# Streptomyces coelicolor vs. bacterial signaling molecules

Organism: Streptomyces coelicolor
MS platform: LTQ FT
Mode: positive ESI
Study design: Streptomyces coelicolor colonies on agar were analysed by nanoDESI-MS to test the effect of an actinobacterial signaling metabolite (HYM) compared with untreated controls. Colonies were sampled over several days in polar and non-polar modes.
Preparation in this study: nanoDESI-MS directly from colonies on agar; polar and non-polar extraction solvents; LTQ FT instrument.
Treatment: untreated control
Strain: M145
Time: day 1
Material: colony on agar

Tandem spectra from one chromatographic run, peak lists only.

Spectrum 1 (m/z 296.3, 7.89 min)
   Product m/z    Intensity %
=============================
         213.9            100
         268.0             43
         278.0             34
         250.1             23
         266.9             21
         249.1             20
         277.0             19
         285.9             16
         166.1              9
         251.1              9
         266.0              7
         279.1              7
         252.1              6
         229.0              5
         286.7              5
         265.2              4
         157.9              4
         285.0              4

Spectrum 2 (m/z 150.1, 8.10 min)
   Product m/z    Intensity %
=============================
         131.0            100
         132.9             33
         131.9             23
         102.9             14
         103.9             11
         120.9              6
         129.9              5
         101.9              5

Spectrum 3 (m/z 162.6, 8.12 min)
   Product m/z    Intensity %
=============================
         143.9            100
         144.9             17
         115.9             13

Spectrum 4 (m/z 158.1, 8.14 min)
   Product m/z    Intensity %
=============================
          69.8            100
         113.9             63
          74.0             51
         129.1             42
         139.0             13
         139.9             12
         130.1             11
          70.7              8
         128.0              6
          59.8              5
          69.1              5
         155.0              4

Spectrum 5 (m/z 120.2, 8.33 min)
   Product m/z    Intensity %
=============================
         101.8            100
          73.8             62
          58.8             51
          59.8             25
         107.6             16
          57.8             13
          72.9              9
         103.0              9
         108.3              8
         100.9              8
         119.9              5
          77.8              5
          71.9              4

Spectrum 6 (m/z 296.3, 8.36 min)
   Product m/z    Intensity %
=============================
         278.0            100
         286.6             88
         267.9             76
         266.1             73
         277.0             58
         166.0             42
         273.5             40
         250.1             37
         279.1             28
         266.9             27
         272.6             26
         214.1             25
         251.1             21
         228.0             21
         281.5             20
         158.0             18
         269.0             16
         252.0             16
         249.0             15
         225.0             15
         236.9             12
         253.0             12
         287.4             12
         285.9             11
         264.9             10
         280.1              8
         231.2              7
         259.1              7

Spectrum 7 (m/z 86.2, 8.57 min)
   Product m/z    Intensity %
=============================
          68.9            100
          73.9             40
          73.4             30
          82.8             24
          74.9             18
          83.7              5

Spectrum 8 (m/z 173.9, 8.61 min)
   Product m/z    Intensity %
=============================
         131.0            100
         131.9             58
         145.0             26
         154.9             19
         116.9             17
         156.0             13
         149.8             12
         126.9             11
         161.3             11
         104.8              8
          90.9              7
         145.9              7
         132.9              6
          94.8              5
         119.0              5

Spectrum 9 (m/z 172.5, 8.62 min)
   Product m/z    Intensity %
=============================
         154.9            100
         130.9             94
         153.9             77
         130.0             72
         125.9             41
         136.9             33
         159.8             26
         145.0             25
         150.8             22
         128.9             19
         111.9             16
         120.8             13
         127.0             13
         143.9             12
          56.8              9
         117.0              9
         127.9              8
         136.1              8
         163.1              8
         148.8              7
         114.0              7
         101.9              6
         119.0              6
         160.5              6
          67.9              6
         152.0              5
          71.9              5
         156.0              5

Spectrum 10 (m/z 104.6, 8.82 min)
   Product m/z    Intensity %
=============================
          92.1            100
          86.8             61
          85.8             26
          83.3             22
          59.9             20
          57.8             19
          92.8              8
         101.2              6
          83.9              5

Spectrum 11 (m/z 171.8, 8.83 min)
   Product m/z    Intensity %
=============================
         152.9            100
         129.9             35
         153.9             11
         134.9             10
         124.9              9
         128.9              6
         154.9              5

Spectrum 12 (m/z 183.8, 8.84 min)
   Product m/z    Intensity %
=============================
         141.8            100
         165.0             24
         165.9             14
         159.7             11
         155.0              7
         104.8              7
         174.5              6
         137.0              5
         142.8              5
         171.6              4

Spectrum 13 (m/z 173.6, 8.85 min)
   Product m/z    Intensity %
=============================
         131.8            100
         131.0             54
         155.0             34
         149.9             21
         155.9             20
         161.2             19
         145.0             13
         127.0              9
         104.9              8
         117.0              8
         112.9              7
         132.8              7
         145.9              6
         137.9              5
         130.0              5
          90.8              5
         128.0              4
         141.1              4
         150.9              4

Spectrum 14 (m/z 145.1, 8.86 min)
   Product m/z    Intensity %
=============================
         117.0            100
         129.9             33
         105.0             17
         128.9             16
         127.1             16
         117.9             16
         128.0             11
          86.0              5
          67.0              5

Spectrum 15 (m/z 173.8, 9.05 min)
   Product m/z    Intensity %
=============================
         131.0            100
         131.8             89
         154.9             25
         144.9             24
         155.9             22
         116.9             18
         149.8             17
         126.9             13
         146.0             10
         161.1              8
         105.0              8
          90.8              7
         128.0              6
         132.9              6
         157.0              6
          95.1              5
         119.1              5
         130.0              5
         138.0              4
         152.5              4

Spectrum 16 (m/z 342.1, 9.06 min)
   Product m/z    Intensity %
=============================
         272.9            100
         323.0             83
         324.1             66
         325.1             44
         273.9             39
         162.0             37
         295.1             27
         256.9             25
         230.0             22
         216.9             22
         285.0             18
         326.2             18
         296.1             17
         313.0             14
         297.1             14
         213.1             13
         161.0             12
         306.3             12
         332.1             11
         282.1              9
         299.0              9
         310.8              9
         312.2              9
         280.9              8
         311.4              8
         274.9              8
         283.2              7
         279.0              6

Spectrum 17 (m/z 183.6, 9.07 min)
   Product m/z    Intensity %
=============================
         141.8            100
         165.0             26
         165.9             17
         174.5             11
         159.7             10
         155.0              9
         104.9              9
         142.8              6
         137.0              6
         171.1              5
         109.0              4

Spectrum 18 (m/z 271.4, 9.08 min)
   Product m/z    Intensity %
=============================
         224.9            100
         253.1             31
         252.1             14
         134.8             13
         211.0             11
         254.1             11
         203.0              9
         261.9              5
         213.9              5

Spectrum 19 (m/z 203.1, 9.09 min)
   Product m/z    Intensity %
=============================
         134.9            100
         143.0             24
         160.0             11
         162.1             11
         174.9              9

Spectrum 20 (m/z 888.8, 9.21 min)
   Product m/z    Intensity %
=============================
         870.8            100
         869.9             84
         841.5             65
         842.1             52
         864.9             51
         819.9             45
         820.9             45
         834.5             41
         855.2             36
         865.5             29
         842.9             29
         815.0             23
         866.7             23
         871.8             21
         640.5             18
         752.9             17
         752.2             16
         853.1             16
         815.7             15
         868.5             15
         759.1             13
         453.1             12
         839.7              8
         826.9              7
         458.0              7
         797.9              7
         781.8              6
         539.8              6

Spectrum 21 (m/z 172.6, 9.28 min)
   Product m/z    Intensity %
=============================
         154.9            100
         153.9             40
         129.9             39
         137.0             38
         125.8             36
         130.9             36
         159.9             22
         143.8             10
         160.4             10
         126.8              9
         145.1              9
         150.9              8
         131.8              8
         128.9              7
         111.9              7
          56.9              6
         156.0              6
         148.8              5
         136.0              4
         120.9              4
         151.4              4

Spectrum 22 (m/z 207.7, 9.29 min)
   Product m/z    Intensity %
=============================
         189.9            100
         189.0             75
         139.9             64
         122.7             41
         130.9             35
         191.0             22
         194.9             17
         178.5             17
         181.9             12
         150.9             11
         149.1             10
         195.8             10
         180.0             10
          90.9              9
         137.0              9
         167.1              8
         184.0              8
         197.9              8
         186.4              7
          72.8              7
         184.8              7
         133.0              6
         179.1              6
         161.9              6
         165.9              6
         111.0              6
         150.1              4
         161.1              4

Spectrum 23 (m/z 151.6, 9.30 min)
   Product m/z    Intensity %
=============================
         109.8            100
         132.9             33
         127.8             32
         139.2             31
         130.4             11
         110.9              9
         106.9              9
         108.9              8
         133.9              5
         122.9              5
          92.9              4
         140.0              4

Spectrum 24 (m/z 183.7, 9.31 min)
   Product m/z    Intensity %
=============================
         141.9            100
         165.0             18
         166.0             13
         159.7             10
         174.3             10
         155.0              7
         104.8              6
         171.4              5
         137.0              5

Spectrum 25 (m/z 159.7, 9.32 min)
   Product m/z    Intensity %
=============================
         141.9            100
          98.9             34
         151.3             18
         130.1              9
         102.0              5

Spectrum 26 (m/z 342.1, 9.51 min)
   Product m/z    Intensity %
=============================
         272.9            100
         323.1             56
         324.1             51
         325.0             37
         274.0             30
         295.0             22
         230.0             20
         216.9             18
         257.0             17
         162.1             16
         312.5             15
         281.0             14
         311.2             14
         296.1             13
         285.0             13
         332.2              9
         326.1              9
         297.1              7
         306.3              6
         333.0              6
         161.0              6
         314.0              6
         205.0              5
         299.1              4
         314.9              4
         265.0              4
         227.1              4
         320.6              4

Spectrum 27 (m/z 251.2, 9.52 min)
   Product m/z    Intensity %
=============================
         190.9            100
         233.0             95
         189.9             54
         234.1             41
         232.0             23
         204.9             22
         215.1             16
         223.0             16
         110.0             15
         208.0             14
         166.0             13
         188.9             12
         241.6             12
         207.0             11
         235.1             10
         140.0             10
         209.0              9
         204.1              9
         123.0              9
         193.1              9
         116.9              8
         222.0              8
         114.7              7
         206.1              7
         149.0              7
         231.2              6
         165.0              6
         191.9              6

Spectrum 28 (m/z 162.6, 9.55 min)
   Product m/z    Intensity %
=============================
         143.9            100
         144.9             23
         115.9             13
         106.9              7
         120.9              4
         104.9              4
          59.8              4

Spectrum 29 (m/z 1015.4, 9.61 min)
   Product m/z    Intensity %
=============================
         996.3            100
         997.1             42
         948.6             33
         966.5             24
         957.8             18
         987.5             18
         939.3             18
         947.8             12
         945.6             11
         968.8             11
         914.3             11
         991.8             11
         872.4             11
         889.6             10
        1000.1             10
         988.3             10
         967.6             10
         939.9              9
         992.4              8
         934.7              8
         890.4              7
         991.1              6
         969.3              6
         871.4              5
         984.2              5
         891.6              5
         958.5              5
         975.5              5

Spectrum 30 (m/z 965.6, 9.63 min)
   Product m/z    Intensity %
=============================
         941.0            100
         947.1             65
         946.2             55
         895.5             53
         918.7             45
         941.5             40
         917.8             36
         930.7             35
         932.1             33
         920.6             32
         948.0             32
         942.3             30
         931.2             29
         828.0             25
         950.2             23
         896.3             22
         896.9             21
         897.7             20
         921.8             18
         889.1             17
         906.4             15
         873.7             15
         881.9             14
         714.3             14
         933.0             14
         922.7             13
         937.4             13
         910.3             12

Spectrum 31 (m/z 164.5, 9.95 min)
   Product m/z    Intensity %
=============================
         145.9            100
         142.9             76
         146.9             71
         121.9             63
         151.7             60
         135.9             46
         119.8             41
         107.0             31
         120.9             29
         152.4             29
         122.9             20
         118.9             18
         108.0             17
         154.5             14
         136.9             14
         140.4             13
         118.0             11
         144.8             11
          81.0             11
         143.5              9
         135.0              8
         141.0              8
         133.8              8
         106.0              6
          95.0              6
         144.0              6
         104.9              5
          93.0              5

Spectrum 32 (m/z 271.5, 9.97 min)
   Product m/z    Intensity %
=============================
         224.9            100
         253.1             32
         211.1             12
         254.1             10
         252.2              6
         203.1              6
         239.0              4

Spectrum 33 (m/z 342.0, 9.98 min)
   Product m/z    Intensity %
=============================
         162.0            100
         323.1             46
         296.9             44
         324.2             42
         217.0             39
         257.0             32
         325.1             24
         299.1             12
         332.1             11
         297.9             10
         274.0             10
         272.8              9
         295.0              8
         213.0              8
         311.1              8
         333.1              7
         280.8              6
         306.2              6
         312.0              6
         229.9              6
         252.0              5
         250.9              5
         227.1              5
         258.9              5
         156.0              5
         140.1              5
         326.2              5
         226.1              5

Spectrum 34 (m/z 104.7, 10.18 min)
   Product m/z    Intensity %
=============================
          86.8            100
          85.8             43
          57.8             24
          92.3             16
          59.8             11
          91.8              5

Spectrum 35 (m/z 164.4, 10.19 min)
   Product m/z    Intensity %
=============================
         144.9            100
         145.9             90
         106.9             64
         120.9             55
         122.0             39
         151.7             39
         146.9             36
         142.8             33
         104.9             29
          80.9             28
         119.8             27
         134.9             25
         135.9             20
         152.6             19
         132.0             15
         118.9             15
         105.9             14
         140.4             13
          95.0             12
         117.0             11
         118.1             11
         123.0              9
         143.8              9
         132.9              9
         107.9              9
          93.0              8
         154.3              7
         137.0              6

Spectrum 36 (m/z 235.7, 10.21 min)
   Product m/z    Intensity %
=============================
         117.9            100
         165.9             50
         207.1             30
         162.0             26
         109.9             21
         217.1             21
         189.9             10
         148.8              8
         132.0              7
         137.9              6
         167.0              5
         118.9              5
         218.1              4
         191.0              4

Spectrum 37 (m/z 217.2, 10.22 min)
   Product m/z    Intensity %
=============================
         149.0            100
         143.9             80
         199.9             63
         189.0             51
         136.9             49
         190.1             44
         199.0             43
         175.1             41
         123.0             34
         161.0             30
          87.9             21
         109.0             18
         147.1             18
          94.9             16
         120.9             14
         133.0             10
         174.1              9
         148.0              7
         129.9              5
         135.0              5
         145.0              5
         193.6              5
          84.1              5
         150.0              5
         173.2              5
         105.9              4
         137.9              4

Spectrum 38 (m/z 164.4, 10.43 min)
   Product m/z    Intensity %
=============================
         146.0            100
         146.9             91
         122.0             67
         119.9             63
         107.0             55
         120.9             53
         135.9             52
         151.9             38
          81.0             30
         107.9             26
         134.9             24
         144.9             21
         152.4             20
         119.0             17
         122.9             17
          95.0             17
         140.6             16
         105.8             15
         104.9             14
         132.0             14
         117.9             14
         137.0             13
         142.8             11
         133.0              9
         143.4              8
         155.0              8
         138.9              7
         133.8              7

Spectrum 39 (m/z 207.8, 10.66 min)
   Product m/z    Intensity %
=============================
         139.9            100
         189.9             79
         189.0             43
         122.7             35
         190.9             21
         130.9             15
         178.9              7
         180.2              6
         137.1              6
         120.8              5
         151.0              5
         161.9              5
         127.0              4
         186.3              4

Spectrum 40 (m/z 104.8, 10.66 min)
   Product m/z    Intensity %
=============================
          86.8            100
          85.9             43
          57.8             25
          59.8             15
          92.2             11
          87.8              6

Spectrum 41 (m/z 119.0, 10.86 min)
   Product m/z    Intensity %
=============================
          58.8            100
          57.8             95
          71.8             22
          99.9             15

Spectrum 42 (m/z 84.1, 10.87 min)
   Product m/z    Intensity %
=============================
          71.8            100
          81.0             78
          74.9             32
          54.8             28
          80.3             27
          72.4             26
          62.8             18
          84.1             14
          81.7              6

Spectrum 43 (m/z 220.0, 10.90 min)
   Product m/z    Intensity %
=============================
         176.9            100
         178.0             24
         149.0             11
         174.7              8
         136.9              6
         151.1              5

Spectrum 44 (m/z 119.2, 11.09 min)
   Product m/z    Intensity %
=============================
          58.8            100
          57.8             85
          71.8             13
          99.9             12
         102.0              6
          74.0              5

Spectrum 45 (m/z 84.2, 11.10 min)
   Product m/z    Intensity %
=============================
          71.7            100
          80.7             38
          72.3             29
          62.9             26
          74.9             22
          54.9             17
          83.9             17
          56.1             10
          81.4              7

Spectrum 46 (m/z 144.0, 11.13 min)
   Product m/z    Intensity %
=============================
          96.9            100
         100.9             26
         124.9             13
         101.9             11
          97.9              8
         119.8              4

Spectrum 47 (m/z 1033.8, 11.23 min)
   Product m/z    Intensity %
=============================
        1015.2            100
        1016.0             35
         990.4             32
        1011.1             28
        1018.8             19
         987.8             14
         927.3             14
        1014.4             12
        1016.9             11
         854.2              7
         979.9              6
         987.0              5
         965.2              5
        1007.4              5
         894.5              5
         976.4              5

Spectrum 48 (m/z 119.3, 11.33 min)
   Product m/z    Intensity %
=============================
          58.8            100
          57.8             75
          99.9             14
          59.8              7

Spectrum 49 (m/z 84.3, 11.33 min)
   Product m/z    Intensity %
=============================
          71.8            100
          80.9             27
          62.9             20
          72.5             19
          71.0              9
          56.9              9
          74.9              4

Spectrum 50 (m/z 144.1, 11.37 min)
   Product m/z    Intensity %
=============================
          96.9            100
         100.9             26
         124.9             13
         101.8             12
         103.8              8
          97.9              7
         125.9              5
